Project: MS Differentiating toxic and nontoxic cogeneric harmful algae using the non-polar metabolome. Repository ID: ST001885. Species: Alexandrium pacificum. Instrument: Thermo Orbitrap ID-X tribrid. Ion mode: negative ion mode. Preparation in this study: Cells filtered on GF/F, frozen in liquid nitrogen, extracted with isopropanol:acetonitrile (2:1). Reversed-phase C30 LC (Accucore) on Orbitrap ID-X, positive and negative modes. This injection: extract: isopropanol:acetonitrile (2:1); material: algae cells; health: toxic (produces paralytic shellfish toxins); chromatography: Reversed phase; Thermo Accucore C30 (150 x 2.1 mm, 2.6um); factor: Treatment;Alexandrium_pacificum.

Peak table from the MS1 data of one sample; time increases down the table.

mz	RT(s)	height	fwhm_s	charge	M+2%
496.279	147	2.7e5	2	-	-
653.427	147	2.4e5	14	-	-
771.469	147	2.3e5	8	-	-
498.425	147	2.0e5	9	-	-
707.546	147	1.8e5	6	-	-
754.462	147	1.7e5	13	-	-
461.324	147	1.5e5	2	-	-
962.932	147	7.0e5	7	1	-
746.470	147	6.9e5	4	1	-
558.310	147	6.1e5	3	1	-
621.377	147	3.8e5	4	1	-
475.358	147	2.7e5	2	-	-
441.370	147	2.5e5	3	-	-
591.366	147	2.4e5	4	-	-
313.079	147	2.1e5	3	-	-
1005.544	147	1.8e5	4	-	-
522.426	147	1.5e5	8	-	-
926.479	147	1.4e5	2	-	-
474.344	147	1.2e5	3	-	-
576.354	148	3.2e5	3	-	-
1074.546	148	2.8e5	2	-	-
795.378	148	1.9e5	2	-	-
686.403	148	1.5e5	4	-	-
842.527	148	5.1e5	6	1	-
903.526	148	2.6e5	3	-	-
512.321	148	2.1e5	3	-	-
1860.093	148	2.1e5	5	1	76
826.446	148	1.7e5	2	-	-
889.452	148	1.6e5	4	-	-
259.002	148	1.6e5	23	-	-
931.577	148	1.3e5	3	-	-
831.490	148	1.2e5	3	-	-
753.552	148	1.2e5	12	-	-
850.505	148	1.2e5	2	-	-
932.590	149	4.0e5	7	1	-
703.443	149	3.2e5	12	-	-
405.268	149	2.7e5	3	-	-
929.543	149	2.2e5	5	2	-
613.411	149	1.9e5	3	-	-
465.302	149	1.9e5	3	-	-
308.998	149	1.2e5	9	-	-
808.477	149	6.3e5	3	1	24
953.047	149	4.7e5	6	-	-
842.422	149	4.4e5	4	-	-
622.372	149	3.6e5	4	1	-
778.496	149	2.7e5	3	-	-
865.543	149	2.6e5	8	1	-
832.558	149	2.4e5	5	1	-
654.377	149	2.4e5	3	-	-
929.359	149	2.3e5	3	-	-
989.486	149	1.7e5	5	1	-
825.548	149	1.5e5	3	-	-
863.521	149	1.5e5	5	-	-
848.553	150	6.3e5	6	1	-
701.402	150	5.7e5	4	1	-
913.601	150	3.7e5	6	1	-
485.349	150	2.5e5	10	-	-
797.394	150	2.1e5	6	-	-
673.388	150	1.8e5	3	-	-
623.414	150	1.2e5	6	-	-
631.396	151	5.7e5	4	1	-
564.354	151	4.3e5	4	1	-
1062.925	151	4.1e5	9	-	-
845.471	151	3.1e5	3	1	-
899.517	151	2.9e5	6	1	-
513.381	151	2.5e5	3	-	-
431.338	151	2.0e5	3	-	-
409.369	151	1.8e5	4	-	-
455.014	151	1.3e5	7	-	-
749.485	151	1.2e5	9	-	-
657.354	151	6.3e5	3	1	31
581.478	151	5.8e5	13	1	-
765.435	151	4.3e5	3	1	-
667.421	151	4.3e5	7	1	-
744.454	151	3.1e5	4	-	-
311.259	151	2.4e5	6	-	-
962.637	151	2.3e5	2	1	-
742.444	151	2.3e5	3	-	-
682.461	151	2.2e5	9	-	-
525.254	151	2.0e5	2	-	-
641.381	151	1.7e5	9	-	-
883.522	151	1.2e5	6	-	-
719.350	151	1.1e5	9	-	-
518.326	152	6.6e5	4	1	34
517.310	152	5.0e5	3	1	32
683.474	152	4.4e5	6	1	-
508.298	152	3.5e5	3	-	-
586.312	152	3.3e5	3	-	-
881.636	152	2.1e5	7	-	-
472.321	152	2.1e5	3	-	-
727.417	152	2.1e5	10	-	-
778.457	152	1.7e5	4	-	-
550.457	152	1.6e5	10	-	-
789.493	152	1.5e5	6	-	-
769.454	152	1.4e5	5	-	-
546.345	152	1.4e5	3	-	-
787.496	152	1.3e5	3	-	-
527.339	152	6.1e5	4	1	-
632.302	152	4.0e5	3	1	-
772.454	152	3.7e5	3	1	-
